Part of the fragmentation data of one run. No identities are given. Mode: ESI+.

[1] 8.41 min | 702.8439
M [4–15 %]: 128.9484, 247.1275, 251.1329, 253.2506, 265.1445, 283.2626, 362.9646, 372.1571, 471.3520, 503.3484, 504.4117, 526.8182, 537.2717, 566.9475, 636.4915, 639.4374, 669.9561, 678.3226, 698.9689, 700.8810. S [15–50 %]: 294.9340, 362.9281, 431.9226, 566.8894. VS [> 50 %]: 158.9633, 226.9509, 430.9110, 498.9024.

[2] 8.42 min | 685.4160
S [15–50 %]: 123.1125, 158.9640, 226.9982, 231.2189, 243.9339, 265.9684, 287.1449, 297.2732, 302.1904, 319.1543, 320.8669, 330.2542, 364.9393, 370.8796, 389.8600, 466.1937, 468.8059, 488.8304, 490.4467, 615.4462, 616.0999, 636.3409, 648.3719, 670.5331, 683.2685, 683.4319. VS [> 50 %]: 226.9520, 620.4252.

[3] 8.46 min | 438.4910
S [15–50 %]: 135.0515, 215.2523, 227.9560, 253.8801, 270.3182, 294.9406, 306.8952, 308.1012, 322.8490, 363.3217, 372.1574, 390.1749, 397.1885, 400.2208, 406.7254, 421.8110, 432.3117, 436.2311. VS [> 50 %]: 214.2687, 215.1794, 226.9444, 232.8927, 301.1950, 359.0587, 371.1616.

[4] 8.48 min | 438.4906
S [15–50 %]: 216.8936, 224.9309, 247.0150, 296.1077, 315.1583, 317.2160, 320.8576, 321.8587, 322.8647, 340.1696, 342.2174, 372.1669, 406.3039, 434.0887, 436.3683. VS [> 50 %]: 90.9783, 214.2537, 301.1811, 337.1332, 359.1716, 435.6866, 436.9807.

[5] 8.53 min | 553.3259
M [4–15 %]: 135.0582, 144.0999, 158.9702, 169.1136, 175.1139, 184.8865, 185.1330, 186.1389, 205.1575, 213.1204, 226.9492, 231.1729, 270.1956, 301.1989, 406.3166, 459.3661, 460.3741, 472.3706, 485.3743, 499.2874, 538.3096, 550.6269, 551.3615, 551.4190, 551.6327. S [15–50 %]: 441.2187, 498.2821. VS [> 50 %]: 497.2789.

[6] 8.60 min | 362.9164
W [≤ 4 %]: 151.1080, 224.9702, 305.2887, 321.9830. M [4–15 %]: 90.9964, 181.0988, 228.0117, 229.0159, 261.2073, 263.1993, 293.2062, 349.4323, 361.2859, 361.3222. VS [> 50 %]: 159.0013, 227.0070.

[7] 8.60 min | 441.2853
VS [> 50 %]: 118.9137, 170.9999, 284.3572, 315.2322, 371.2453, 372.2624, 438.6762, 438.7054, 438.8639, 441.2835.

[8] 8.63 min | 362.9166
W [≤ 4 %]: 161.0444, 298.1401, 360.4156, 361.4088. M [4–15 %]: 91.0198, 91.0388, 107.1390, 158.9893, 160.0479, 228.0582, 229.0649, 250.9753, 279.1509, 295.0783, 301.0069, 303.3568, 361.3535. VS [> 50 %]: 159.0395, 227.0595.

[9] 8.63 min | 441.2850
M [4–15 %]: 134.1526, 159.0420, 201.1079, 233.2409, 307.0748, 309.0315, 312.8651, 313.2842, 315.3093, 329.3452, 363.1041, 371.3383, 389.3585, 406.4175, 413.7021, 422.9328, 438.4879. VS [> 50 %]: 438.7115, 439.7154.

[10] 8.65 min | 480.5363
S [15–50 %]: 159.0366, 205.0138, 246.2661, 250.2875, 261.0045, 310.2358, 322.0260, 343.3715, 346.0660, 357.3636, 363.1107, 367.0779, 381.9606, 401.0721, 413.4620, 414.3127, 424.2921, 442.5040, 446.0016, 450.4590, 462.7121, 464.7270, 476.7650, 478.7275, 478.7841, 480.5363. VS [> 50 %]: 227.0592, 441.5048.

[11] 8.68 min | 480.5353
S [15–50 %]: 158.1721, 177.0626, 239.2568, 243.0377, 259.3227, 279.0479, 299.0587, 307.3332, 355.0726, 359.3696, 410.9736, 411.0907, 436.5185, 437.4632, 439.5392, 442.5239, 443.5188, 461.5366, 464.7027, 476.0365, 478.6738. VS [> 50 %]: 441.5059, 475.8367, 478.0627.

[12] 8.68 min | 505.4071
VS [> 50 %]: 135.1159, 184.9756, 222.2695, 243.0392, 249.2657, 252.9884, 263.2770, 321.0346, 346.9565, 371.3312, 375.4531, 432.1496, 437.3882, 439.3701, 441.5072, 502.5710, 502.7386, 503.5310, 503.6088, 503.7286.

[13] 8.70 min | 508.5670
S [15–50 %]: 112.1471, 139.1822, 184.9285, 227.0109, 241.0917, 287.7414, 308.9733, 310.3850, 363.0117, 364.7964, 371.2540, 372.9088, 437.3275, 438.3896, 438.5105, 443.4556, 450.2429, 471.4626, 475.9164, 505.4375, 505.5995, 505.9218, 505.9532, 506.5379, 506.6876. VS [> 50 %]: 441.4084, 442.4023, 505.5386.

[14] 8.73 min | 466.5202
S [15–50 %]: 421.2620. VS [> 50 %]: 123.9696, 135.0838, 159.0043, 180.1514, 193.1295, 227.0104, 239.2060, 353.0592, 356.3133, 431.0020, 432.3860, 432.4440, 452.4401, 463.0359, 463.3786.

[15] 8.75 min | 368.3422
S [15–50 %]: 129.0807, 184.9312, 311.2602, 349.4282. VS [> 50 %]: 135.0787, 144.1374, 189.1002, 252.9369, 271.1466, 298.0477, 301.2903.

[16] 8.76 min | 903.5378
M [4–15 %]: 80.0074, 208.0831, 229.1263, 257.1458, 368.4413, 398.9503, 451.9561, 460.3355, 496.7077, 606.4237, 613.6591, 635.0350, 703.0793, 705.0788, 771.1157, 774.6686, 787.0282, 839.0643, 883.7543, 901.7974. S [15–50 %]: 295.0163, 363.0131, 431.0111, 548.3989, 567.0186, 703.0363, 771.0206. VS [> 50 %]: 227.0047.

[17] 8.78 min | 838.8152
M [4–15 %]: 134.0357, 137.1180, 227.9582, 230.9862, 243.9436, 294.9378, 320.0693, 369.0502, 427.0969, 434.9189, 443.1805, 490.4122, 492.1503, 498.9014, 501.9970, 564.5387, 567.9155, 583.9020, 758.3035, 838.8269. S [15–50 %]: 158.9607, 362.9241, 430.9176, 634.8782, 702.8705, 770.8478. VS [> 50 %]: 226.9511, 566.8845.

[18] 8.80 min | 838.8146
M [4–15 %]: 173.0838, 249.1477, 294.9502, 351.2170, 426.9541, 432.9383, 496.9409, 510.3498, 562.9147, 567.4193, 567.8970, 618.9168, 680.4838, 690.5047, 701.5422, 704.8630, 787.5154. S [15–50 %]: 158.9634, 362.9289, 428.4895, 498.9054, 566.8906, 634.8716, 702.8642, 703.8840, 770.8478. VS [> 50 %]: 226.9516, 430.9135.

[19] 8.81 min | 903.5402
M [4–15 %]: 185.8950, 200.9506, 294.9433, 376.9197, 430.9187, 447.9081, 494.5791, 498.9129, 534.2610, 542.2264, 561.2914, 576.2682, 597.2776, 602.4889, 622.4573, 625.2653, 635.8934, 770.8517, 771.8624, 838.8373, 901.9845. S [15–50 %]: 158.9607, 362.9250, 623.2710, 634.8757, 702.8583, 901.5872. VS [> 50 %]: 226.9510.

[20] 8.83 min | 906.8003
M [4–15 %]: 135.0518, 147.1203, 158.9619, 227.9516, 229.0487, 242.9271, 294.9491, 397.0188, 431.9237, 491.2420, 503.2875, 566.8912, 635.8744, 661.3005, 703.8916, 822.7706, 858.9218, 864.7818, 903.5662, 903.6380. S [15–50 %]: 362.9267, 430.9126, 494.5669, 498.9188, 634.8719, 702.8707, 770.8439. VS [> 50 %]: 226.9507.

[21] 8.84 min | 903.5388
M [4–15 %]: 227.9506, 242.9223, 277.1830, 455.3104, 490.4395, 493.5563, 516.4329, 537.2457, 538.2451, 546.2422, 575.2513, 593.2707, 623.2812, 625.2818, 631.5421, 670.8033, 770.8438, 776.7936, 778.5920, 900.6151. S [15–50 %]: 158.9657, 430.9160, 498.9000, 566.8887, 634.8719, 702.8664. VS [> 50 %]: 226.9516, 362.9253.

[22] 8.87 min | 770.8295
M [4–15 %]: 146.1199, 249.1123, 257.1172, 263.1554, 267.0214, 278.1808, 285.1789, 292.1940, 294.9360, 432.3283, 441.3094, 499.9076, 500.9146, 511.8961, 559.5085, 636.9448, 688.3389, 699.5172, 702.4048, 702.8591, 766.4257. S [15–50 %]: 158.9625, 362.9234, 566.8857, 634.8752. VS [> 50 %]: 226.9495, 430.9124, 498.8994.

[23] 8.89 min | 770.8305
M [4–15 %]: 219.0643, 275.1569, 300.2135, 301.1385, 375.2446, 431.9076, 432.9184, 502.9271, 506.3340, 524.8265, 568.8845, 635.8804, 645.1454, 690.7347, 702.5071, 702.8627, 703.0876, 737.5453, 767.6625, 769.0693. S [15–50 %]: 158.9616, 294.9355, 362.9235, 634.8749. VS [> 50 %]: 226.9503, 430.9140, 498.8964, 566.8830.

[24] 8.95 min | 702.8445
M [4–15 %]: 132.9944, 173.0923, 207.0944, 227.9598, 235.0920, 294.9424, 298.9200, 305.8568, 316.3177, 392.8191, 428.9350, 431.9282, 432.9263, 447.3232, 498.9055, 498.9596, 500.8981, 503.2306, 567.8940, 634.8591, 699.5282, 700.7697, 700.9631. S [15–50 %]: 158.9657, 362.9251, 566.8917. VS [> 50 %]: 226.9508, 430.9139.

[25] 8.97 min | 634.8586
M [4–15 %]: 202.9304, 227.9475, 243.0930, 279.1416, 282.3130, 321.2496, 337.9350, 344.2686, 351.2838, 431.9197, 433.3272, 498.9500, 500.9149, 562.2673, 563.4612, 565.4386, 565.5286, 570.3953, 596.4999, 597.2965, 631.4982, 632.1138. S [15–50 %]: 158.9641, 498.8958, 633.1093. VS [> 50 %]: 226.9499, 362.9264, 430.9160.

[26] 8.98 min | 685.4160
S [15–50 %]: 162.9944, 184.8921, 192.1363, 216.9206, 243.9316, 256.9614, 320.8751, 321.2852, 352.9084, 358.2114, 362.9243, 418.3486, 447.8982, 469.3506, 477.0183, 487.2974, 507.3591, 519.4135, 526.3860, 546.4097, 554.2727, 556.5336, 621.4454, 628.8091, 643.4623, 683.4084, 683.6799. VS [> 50 %]: 226.9513.

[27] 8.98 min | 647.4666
S [15–50 %]: 90.9823, 174.9324, 226.9506, 242.9259, 247.1221, 253.1041, 259.2028, 277.2129, 279.9602, 281.1337, 341.1698, 362.1664, 362.9357, 387.0291, 394.2647, 435.3224, 478.3653, 515.8920, 530.3847, 531.4145, 548.4003, 556.6181, 561.4059, 629.4816, 630.4763, 645.4791. VS [> 50 %]: 559.3955, 560.3982.

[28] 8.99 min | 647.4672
M [4–15 %]: 198.0537, 295.1505, 385.1794, 394.2713, 395.2756, 479.3629, 508.3718, 515.9041, 530.3873, 531.4188, 558.3869, 561.4102, 602.4396, 645.5574. S [15–50 %]: 226.9505, 407.2744, 426.2600, 477.3635, 507.3718, 510.3623, 518.3898, 519.3950, 547.3912, 560.4002, 629.4833, 630.4796, 645.4744. VS [> 50 %]: 559.3962.

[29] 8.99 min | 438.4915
VS [> 50 %]: 185.2008, 214.2583, 226.9480, 242.2807, 301.1717, 307.2816, 327.2241, 371.1699, 435.3682, 436.4611.

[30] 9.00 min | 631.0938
M [4–15 %]: 169.0984, 226.9960, 228.9614, 313.2943, 320.8788, 330.2445, 342.3179, 347.2517, 376.2551, 408.9373, 409.1868, 435.9249, 496.3639, 496.9272, 497.3622, 499.8999, 533.3823, 564.4306, 627.5544, 628.4265, 629.4708, 629.5682. S [15–50 %]: 158.9639, 362.9254, 430.9111, 498.8995, 629.3934. VS [> 50 %]: 226.9515.

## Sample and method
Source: Cyanobacteria
Acquired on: maXis
Preparation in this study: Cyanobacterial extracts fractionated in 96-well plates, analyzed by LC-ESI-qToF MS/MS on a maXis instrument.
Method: LC-ESI-qToF MS/MS, maXis
Title: Cyanobacteria
